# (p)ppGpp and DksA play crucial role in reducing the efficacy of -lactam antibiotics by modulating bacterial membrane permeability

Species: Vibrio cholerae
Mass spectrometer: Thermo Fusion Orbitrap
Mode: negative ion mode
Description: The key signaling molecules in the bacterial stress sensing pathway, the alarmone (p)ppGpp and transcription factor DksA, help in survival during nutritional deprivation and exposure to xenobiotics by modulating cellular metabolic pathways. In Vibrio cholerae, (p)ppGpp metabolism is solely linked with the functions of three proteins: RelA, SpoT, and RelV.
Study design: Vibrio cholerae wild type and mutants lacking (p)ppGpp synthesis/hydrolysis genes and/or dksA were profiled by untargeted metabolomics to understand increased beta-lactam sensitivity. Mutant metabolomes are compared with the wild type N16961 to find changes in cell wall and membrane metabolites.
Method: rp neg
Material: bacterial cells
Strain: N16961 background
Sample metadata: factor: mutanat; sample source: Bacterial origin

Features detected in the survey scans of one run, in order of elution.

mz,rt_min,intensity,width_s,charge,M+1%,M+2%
177.913,0.91,2.9e4,11,-,-,-
224.911,0.91,2.8e4,9,-,-,-
146.923,0.91,2.1e4,9,-,-,-
122.894,0.91,2.1e4,12,-,-,-
272.932,0.91,1.9e4,11,-,-,-
393.044,0.91,1.8e4,11,-,-,-
304.992,0.91,1.8e4,9,-,-,-
399.047,0.91,1.7e4,34,-,-,-
408.977,0.91,1.5e4,9,-,-,-
252.964,0.91,1.3e4,11,-,-,-
224.907,0.91,1.3e4,9,-,-,-
346.977,0.91,1.2e4,7,-,-,-
206.938,0.91,1.2e4,7,-,-,-
377.906,0.91,1.1e4,7,-,-,-
214.952,0.91,1.1e4,11,-,-,-
219.907,0.91,1.0e4,9,-,-,-
226.824,0.91,1.0e4,12,-,-,-
303.013,0.91,8.8e3,7,-,-,-
179.910,0.91,8.8e3,9,-,-,-
258.887,0.91,6.7e3,9,-,-,-
327.010,0.91,6.5e3,21,-,-,-
173.008,0.91,6.2e3,12,-,-,-
415.026,0.91,6.2e3,9,-,-,-
124.891,0.91,5.1e3,14,-,-,-
230.991,0.94,3.0e4,9,-,-,-
103.920,0.94,1.3e4,51,-,-,-
133.028,0.94,1.2e4,9,-,-,-
274.955,0.94,1.2e4,9,-,-,-
332.982,0.94,1.2e4,7,-,-,-
132.997,0.94,9.3e3,7,-,-,-
276.092,0.94,9.1e3,19,-,-,-
136.863,0.94,7.7e3,9,-,-,-
291.861,0.94,7.4e3,7,-,-,-
133.423,0.94,7.2e3,9,-,-,-
226.906,0.94,7.1e3,9,-,-,-
355.924,0.94,6.9e3,9,-,-,-
270.965,0.94,6.6e3,9,-,-,-
311.000,0.97,3.5e4,11,-,-,-
341.929,0.97,2.7e4,11,-,-,-
290.994,0.97,2.7e4,11,-,-,-
202.978,0.97,2.5e4,11,-,-,-
72.993,0.97,2.2e4,25,-,-,-
445.021,0.97,2.1e4,9,-,-,-
227.937,0.97,1.8e4,11,-,-,-
251.077,0.97,1.5e4,5,-,-,-
273.942,0.97,1.4e4,11,-,-,-
256.822,0.97,1.4e4,25,-,-,-
475.951,0.97,1.3e4,9,-,-,-
215.937,0.97,1.3e4,9,-,-,-
267.036,0.97,1.1e4,7,-,-,-
369.000,0.97,1.1e4,30,-,-,-
174.983,0.97,1.1e4,11,-,-,-
320.955,0.97,1.1e4,9,-,-,-
322.955,0.97,1.1e4,7,-,-,-
363.034,0.97,1.0e4,9,-,-,-
497.933,0.97,1.0e4,7,-,-,-
304.983,0.97,8.6e3,9,-,-,-
126.949,0.97,8.3e3,11,-,-,-
312.976,0.97,8.2e3,9,-,-,-
342.937,0.97,8.2e3,7,-,-,-
229.936,0.97,7.9e3,23,-,-,-
289.890,0.97,7.9e3,16,-,-,-
467.004,0.97,6.3e3,7,-,-,-
326.965,0.97,6.1e3,7,-,-,-
143.951,0.97,5.1e3,9,-,-,-
256.921,0.97,4.8e3,7,-,-,-
457.050,1.00,3.3e4,9,1,18,-
331.948,1.00,2.8e4,7,-,-,-
216.967,1.00,2.7e4,11,-,-,-
234.940,1.00,2.5e4,12,-,-,-
299.919,1.00,2.1e4,21,-,-,-
133.033,1.00,1.9e4,9,-,-,-
281.914,1.00,1.7e4,12,-,-,-
283.903,1.00,1.4e4,12,-,-,-
132.996,1.00,1.4e4,9,-,-,-
255.929,1.00,1.3e4,12,-,-,-
144.960,1.00,1.1e4,11,-,-,-
236.935,1.00,1.0e4,11,-,-,-
373.996,1.00,8.9e3,7,-,-,-
133.030,1.00,8.7e3,9,-,-,-
479.032,1.00,8.2e3,11,-,-,-
284.954,1.00,7.6e3,9,-,-,-
252.960,1.00,6.3e3,11,-,-,-
170.939,1.00,6.3e3,11,-,-,-
295.924,1.00,6.1e3,11,-,-,-
317.952,1.00,5.7e3,7,-,-,-
439.005,1.00,4.6e3,7,-,-,-
217.083,1.02,1.9e4,7,-,-,-
248.922,1.02,1.3e4,48,-,-,-
156.013,1.02,1.1e4,11,-,-,-
136.894,1.02,9.9e3,14,-,-,-
239.974,1.02,9.9e3,12,-,-,-
340.993,1.02,8.6e3,35,-,-,-
367.906,1.02,7.0e3,11,-,-,-
253.012,1.02,6.1e3,32,-,-,-
192.034,1.02,5.5e3,12,-,-,-
260.816,1.02,5.3e3,18,-,-,-
180.900,1.05,2.5e4,57,-,-,-
482.187,1.05,2.3e4,9,-,-,-
68.996,1.05,1.8e4,7,-,-,-
239.988,1.05,1.8e4,9,-,-,-
91.014,1.05,1.7e4,18,-,-,-
253.827,1.05,1.1e4,27,-,-,-
391.016,1.05,1.0e4,12,-,-,-
303.006,1.05,8.2e3,14,-,-,-
827.268,1.05,7.5e3,7,-,-,-
222.997,1.05,6.0e3,18,-,-,-
104.928,1.05,4.0e3,11,-,-,-
241.892,1.08,2.4e4,41,-,-,-
245.114,1.08,1.6e4,9,-,-,-
136.863,1.08,1.3e4,19,-,-,-
219.051,1.08,1.2e4,12,-,-,-
203.937,1.08,1.1e4,166,-,-,-
297.071,1.08,1.0e4,12,-,-,-
264.003,1.08,8.0e3,7,-,-,-
181.947,1.08,7.4e3,34,-,-,-
185.866,1.08,6.5e3,87,-,-,-
482.102,1.11,3.3e4,9,-,-,-
134.865,1.11,2.5e4,44,-,-,-
260.994,1.11,2.2e4,9,-,-,-
264.073,1.11,2.1e4,21,-,-,-
148.919,1.11,1.7e4,92,-,-,-
134.866,1.11,1.6e4,46,-,-,-
118.927,1.11,1.5e4,172,-,-,-
490.818,1.11,1.3e4,28,-,-,-
191.855,1.11,1.3e4,11,-,-,-
232.932,1.11,1.2e4,55,-,-,-
337.056,1.11,1.1e4,11,-,-,-
262.002,1.11,1.0e4,7,-,-,-
166.996,1.11,1.0e4,9,-,-,-
145.942,1.11,7.4e3,57,-,-,-
257.857,1.11,6.7e3,23,-,-,-
91.235,1.11,6.4e3,9,-,-,-
289.937,1.11,5.7e3,18,-,-,-
90.773,1.11,5.6e3,27,-,-,-
350.858,1.11,4.6e3,37,-,-,-
164.957,1.14,3.4e4,41,-,-,-
146.082,1.14,2.9e4,9,-,-,-
165.023,1.14,2.4e4,11,-,-,-
194.924,1.14,2.2e4,92,-,-,-
288.084,1.14,1.9e4,11,-,-,-
306.050,1.14,1.8e4,9,-,-,-
205.936,1.14,1.7e4,165,-,-,-
141.868,1.14,8.4e3,37,-,-,-
291.084,1.14,7.9e3,12,-,-,-
90.994,1.14,6.9e3,23,-,-,-
309.880,1.14,6.7e3,25,-,-,-
162.893,1.14,6.1e3,126,-,-,-
232.945,1.14,5.8e3,51,-,-,-
377.844,1.14,5.2e3,37,-,-,-
267.018,1.14,5.0e3,9,-,-,-
238.932,1.14,4.0e3,21,-,-,-
439.889,1.14,3.6e3,9,-,-,-
191.929,1.14,3.2e3,32,-,-,-
378.919,1.14,2.8e3,14,-,-,-
197.902,1.17,3.5e4,83,-,-,-
242.078,1.17,2.2e4,12,-,-,-
221.947,1.17,2.0e4,41,-,-,-
307.856,1.17,1.7e4,166,-,-,-
348.859,1.17,1.4e4,127,-,-,-
391.901,1.17,1.3e4,48,-,-,-
536.823,1.17,1.2e4,44,-,-,-
261.851,1.17,1.2e4,88,-,-,-
412.146,1.17,1.2e4,11,-,-,-
189.932,1.17,1.2e4,48,-,-,-
199.899,1.17,1.2e4,23,-,-,-
362.876,1.17,1.1e4,143,-,-,-
371.092,1.17,9.0e3,11,-,-,-
182.897,1.17,8.8e3,35,-,-,-
320.864,1.17,7.9e3,80,-,-,-
396.081,1.17,7.6e3,25,-,-,-
299.136,1.17,7.4e3,11,-,-,-
245.078,1.17,6.3e3,11,-,-,-
404.015,1.17,6.1e3,14,-,-,-
213.873,1.17,5.5e3,23,-,-,-
439.097,1.17,5.4e3,16,-,-,-
444.033,1.17,4.4e3,11,-,-,-
511.793,1.17,4.3e3,14,-,-,-
186.019,1.20,3.5e4,9,-,-,-
133.015,1.20,3.5e4,7,-,-,-
151.039,1.20,2.2e4,7,-,-,-
340.970,1.20,1.9e4,7,-,-,-
208.001,1.20,1.6e4,9,-,-,-
187.072,1.20,1.5e4,11,-,-,-
294.965,1.20,1.4e4,7,-,-,-
187.874,1.20,1.4e4,32,-,-,-
295.973,1.20,1.3e4,11,-,-,-
189.871,1.20,1.3e4,25,-,-,-
363.054,1.20,1.2e4,25,-,-,-
235.020,1.20,1.0e4,9,-,-,-
208.932,1.20,8.8e3,34,-,-,-
297.973,1.20,8.4e3,5,-,-,-
369.022,1.20,8.2e3,18,-,-,-
362.952,1.20,7.9e3,7,-,-,-
300.085,1.20,6.5e3,11,-,-,-
363.961,1.20,5.2e3,11,-,-,-
687.107,1.20,4.7e3,12,-,-,-
415.047,1.20,4.5e3,9,-,-,-
334.880,1.20,4.4e3,21,-,-,-
171.103,1.20,3.9e3,16,-,-,-
351.096,1.20,3.6e3,12,-,-,-
244.885,1.20,3.4e3,7,-,-,-
257.919,1.20,3.3e3,14,-,-,-
161.045,1.23,3.6e4,11,-,-,-
257.044,1.23,2.9e4,9,-,-,-
258.951,1.23,2.8e4,9,-,-,-
112.017,1.23,1.9e4,9,-,-,-
144.923,1.23,1.8e4,122,-,-,-
179.007,1.23,1.6e4,9,-,-,-
297.954,1.23,1.4e4,9,-,-,-
149.045,1.23,1.2e4,12,-,-,-
260.946,1.23,1.1e4,7,-,-,-
146.997,1.23,1.0e4,7,-,-,-
259.041,1.23,9.0e3,9,-,-,-
212.945,1.23,7.5e3,9,-,-,-
189.052,1.23,5.7e3,7,-,-,-
284.063,1.23,5.6e3,7,-,-,-
346.011,1.23,4.7e3,11,-,-,-
291.875,1.23,4.4e3,14,-,-,-
156.895,1.23,4.4e3,14,-,-,-
204.993,1.26,1.5e4,7,-,-,-
99.926,1.26,1.1e4,182,-,-,-
130.051,1.26,1.1e4,188,-,-,-
143.035,1.26,9.0e3,65,-,-,-
444.973,1.26,7.7e3,16,-,-,-
171.030,1.26,6.4e3,14,-,-,-
170.945,1.26,3.4e3,12,-,-,-
213.889,1.29,3.4e4,7,-,-,-
414.044,1.29,3.0e4,18,-,-,-
174.002,1.29,2.8e4,7,-,-,-
215.886,1.29,2.2e4,9,-,-,-
146.983,1.29,1.8e4,7,-,-,-
218.982,1.29,1.6e4,7,-,-,-
283.929,1.29,1.4e4,7,-,-,-
223.918,1.29,1.3e4,7,-,-,-
188.949,1.29,1.3e4,7,-,-,-
229.952,1.29,9.0e3,7,-,-,-
369.922,1.29,7.9e3,9,-,-,-
224.999,1.29,7.8e3,7,-,-,-
301.934,1.29,7.7e3,7,-,-,-
114.019,1.29,5.8e3,85,-,-,-
431.034,1.29,4.8e3,12,-,-,-
159.103,1.29,4.0e3,28,-,-,-
309.856,1.32,1.3e4,88,-,-,-
249.055,1.32,8.5e3,11,-,-,-
248.097,1.32,8.1e3,12,-,-,-
262.912,1.32,6.0e3,41,-,-,-
297.827,1.32,4.3e3,16,-,-,-
183.913,1.32,3.5e3,21,-,-,-
148.044,1.35,3.2e4,9,-,-,-
216.031,1.35,1.6e4,7,-,-,-
292.966,1.35,1.6e4,7,-,-,-
209.919,1.35,1.4e4,115,-,-,-
102.949,1.35,1.2e4,27,-,-,-
293.974,1.35,1.0e4,7,-,-,-
208.935,1.35,8.9e3,136,-,-,-
148.939,1.35,8.4e3,44,-,-,-
554.834,1.35,8.3e3,34,-,-,-
358.988,1.35,8.0e3,11,-,-,-
391.054,1.35,5.4e3,7,-,-,-
283.913,1.35,4.2e3,19,-,-,-
287.136,1.35,3.9e3,7,-,-,-
191.932,1.35,3.6e3,46,-,-,-
234.062,1.38,2.5e4,12,-,-,-
166.051,1.38,1.5e4,11,-,-,-
325.089,1.38,1.1e4,9,-,-,-
118.051,1.38,6.7e3,9,-,-,-
246.865,1.38,6.0e3,64,-,-,-
153.900,1.38,5.6e3,21,-,-,-
327.859,1.38,5.1e3,21,-,-,-
359.996,1.38,4.2e3,7,-,-,-
344.875,1.41,3.8e4,9,-,-,-
179.983,1.41,3.3e4,9,-,-,-
284.958,1.41,3.2e4,9,-,-,-
267.955,1.41,3.0e4,9,-,-,-
251.983,1.41,2.5e4,9,-,-,-
269.956,1.41,2.3e4,9,-,-,-
258.000,1.41,2.2e4,9,-,-,-
294.892,1.41,2.2e4,9,-,-,-
216.877,1.41,1.8e4,25,-,-,-
362.935,1.41,1.6e4,5,-,-,-
256.004,1.41,1.5e4,7,-,-,-
308.958,1.41,1.5e4,9,-,-,-
380.940,1.41,1.4e4,9,-,-,-
240.924,1.41,1.4e4,7,-,-,-
91.014,1.41,1.4e4,12,-,-,-
302.924,1.41,1.3e4,9,-,-,-
221.950,1.41,1.3e4,9,-,-,-
283.999,1.41,1.2e4,7,-,-,-
181.980,1.41,1.1e4,9,-,-,-
335.943,1.41,1.0e4,9,-,-,-
247.897,1.41,9.1e3,9,-,-,-
319.970,1.41,9.1e3,7,-,-,-
308.099,1.41,8.4e3,16,-,-,-
102.933,1.41,7.7e3,46,-,-,-
257.926,1.41,7.3e3,7,-,-,-
700.078,1.41,6.3e3,14,-,-,-
295.929,1.41,5.4e3,7,-,-,-
215.017,1.44,3.8e4,11,-,-,-
232.008,1.44,1.9e4,9,-,-,-
235.919,1.44,1.8e4,7,-,-,-
236.999,1.44,1.7e4,11,-,-,-
246.955,1.44,1.3e4,9,-,-,-
303.936,1.44,1.2e4,9,-,-,-
136.863,1.44,1.1e4,11,-,-,-
286.861,1.44,9.7e3,7,-,-,-
232.859,1.44,9.1e3,30,-,-,-
224.909,1.44,8.6e3,12,-,-,-
85.029,1.44,8.0e3,27,-,-,-
313.934,1.44,7.4e3,7,-,-,-
271.895,1.44,6.7e3,11,-,-,-
237.915,1.44,6.3e3,7,-,-,-
159.879,1.44,6.0e3,57,-,-,-
199.887,1.44,5.5e3,23,-,-,-
226.971,1.44,5.0e3,7,-,-,-
90.993,1.47,1.6e4,12,-,-,-
197.890,1.47,1.5e4,27,-,-,-
204.989,1.47,1.5e4,9,-,-,-
384.033,1.47,6.8e3,21,-,-,-
117.936,1.47,5.4e3,156,-,-,-
230.982,1.47,5.3e3,23,-,-,-
152.925,1.47,4.6e3,7,-,-,-
218.067,1.47,4.6e3,9,-,-,-
212.885,1.47,4.1e3,16,-,-,-
104.928,1.47,3.6e3,14,-,-,-
156.895,1.47,3.2e3,9,-,-,-
173.008,1.50,1.3e4,11,-,-,-
155.035,1.50,6.4e3,9,-,-,-
369.844,1.50,3.8e3,19,-,-,-
595.664,1.50,3.4e3,28,-,-,-
179.936,1.53,2.2e4,165,-,-,-
256.893,1.53,1.1e4,156,-,-,-
90.996,1.53,9.8e3,9,-,-,-
290.945,1.53,9.7e3,12,-,-,-
274.972,1.53,8.7e3,11,-,-,-
285.942,1.53,6.6e3,9,-,-,-
159.887,1.53,6.0e3,16,-,-,-
310.979,1.53,4.2e3,11,-,-,-
278.853,1.53,3.1e3,21,-,-,-
173.009,1.56,2.3e4,11,-,-,-
241.899,1.56,1.6e4,23,-,-,-
156.030,1.56,1.2e4,14,-,-,-
292.945,1.56,8.3e3,11,-,-,-
218.876,1.56,7.5e3,9,-,-,-
281.905,1.56,5.4e3,12,-,-,-
228.905,1.56,5.2e3,23,-,-,-
333.938,1.56,4.3e3,12,-,-,-
604.070,1.56,4.1e3,12,-,-,-
168.836,1.56,3.7e3,23,-,-,-
197.852,1.56,3.4e3,12,-,-,-
334.880,1.56,2.9e3,9,-,-,-
357.924,1.59,3.5e4,14,-,-,-
280.989,1.59,2.9e4,14,-,-,-
213.002,1.59,2.5e4,14,-,-,-
275.998,1.59,2.1e4,14,-,-,-
199.941,1.59,1.5e4,12,-,-,-
435.958,1.59,1.1e4,11,-,-,-
297.979,1.59,1.1e4,14,-,-,-
270.961,1.59,7.8e3,12,-,-,-
261.942,1.59,7.6e3,14,-,-,-
232.988,1.59,7.1e3,14,-,-,-
260.983,1.59,6.8e3,11,-,-,-
306.927,1.59,6.7e3,12,-,-,-
425.912,1.59,6.3e3,11,-,-,-
213.873,1.59,6.1e3,37,-,-,-
389.862,1.59,5.0e3,9,-,-,-
88.012,1.59,4.2e3,18,-,-,-
617.225,1.59,3.7e3,83,-,-,-
189.862,1.59,3.7e3,11,-,-,-
174.887,1.59,3.1e3,14,-,-,-
221.067,1.61,3.4e4,12,-,-,-
245.895,1.61,2.2e4,18,-,-,-
279.908,1.61,1.9e4,12,-,-,-
216.880,1.61,1.7e4,19,-,-,-
248.978,1.61,1.7e4,12,-,-,-
287.942,1.61,1.5e4,11,-,-,-
260.916,1.61,1.2e4,44,-,-,-
284.063,1.61,1.2e4,12,-,-,-
243.062,1.61,1.2e4,14,-,-,-
405.029,1.61,1.0e4,11,-,-,-
312.927,1.61,1.0e4,11,-,-,-
149.045,1.61,9.9e3,14,-,-,-
136.863,1.61,9.0e3,12,-,-,-
188.933,1.61,8.2e3,48,-,-,-
348.977,1.61,7.5e3,11,-,-,-
434.859,1.61,7.3e3,11,-,-,-
379.906,1.61,7.2e3,12,-,-,-
184.955,1.61,6.6e3,14,-,-,-
259.041,1.61,6.5e3,7,-,-,-
182.919,1.61,6.4e3,21,-,-,-
267.929,1.61,6.2e3,9,-,-,-
261.866,1.61,6.0e3,9,-,-,-
374.915,1.61,5.8e3,11,-,-,-
209.935,1.61,5.5e3,50,-,-,-
457.941,1.61,5.4e3,9,-,-,-
502.847,1.61,5.0e3,9,-,-,-
328.971,1.61,4.8e3,7,-,-,-
283.913,1.61,4.3e3,46,-,-,-
447.894,1.61,4.0e3,9,-,-,-
276.929,1.61,3.9e3,7,-,-,-
